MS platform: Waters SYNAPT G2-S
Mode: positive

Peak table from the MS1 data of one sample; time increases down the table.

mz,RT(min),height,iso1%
211.926,13.97,2.5e2,-
190.873,13.97,2.4e2,-
311.835,13.97,2.3e2,-
373.814,13.97,2.1e2,-
310.935,13.97,1.8e2,-
191.933,14.05,9.8e2,23
280.867,14.05,4.2e2,-
295.835,14.05,3.6e2,-
192.930,14.05,3.6e2,-
445.804,14.05,3.2e2,-
183.932,14.05,2.3e2,-
211.935,14.05,2.3e2,-
309.854,14.05,1.8e2,-
246.895,14.10,4.6e2,-
210.931,14.10,3.8e2,-
166.959,14.10,3.3e2,-
389.816,14.18,3.7e2,-
335.861,14.18,3.0e2,-
207.984,14.18,2.6e2,-
118.922,14.18,2.5e2,-
131.968,14.18,2.3e2,-
252.896,14.18,2.1e2,-
207.933,14.18,1.5e2,-
357.843,14.24,7.3e2,-
153.912,14.24,5.1e2,-
425.788,14.24,2.3e2,-
140.972,14.24,2.0e2,-
255.946,14.31,4.4e2,-
197.902,14.31,4.1e2,-
288.920,14.31,2.8e2,-
394.854,14.31,1.5e2,-
154.967,14.31,1.2e2,-
275.880,14.37,3.5e2,-
220.928,14.37,2.7e2,-
217.858,14.37,2.6e2,-
263.865,14.37,2.2e2,-
183.956,14.37,1.5e2,-
379.824,14.37,1.3e2,-
390.812,14.37,1.3e2,-
170.098,14.43,4.8e2,-
134.961,14.43,1.4e2,-
335.864,14.50,3.1e2,-
284.905,14.50,1.4e2,-
414.270,14.64,4.9e2,-
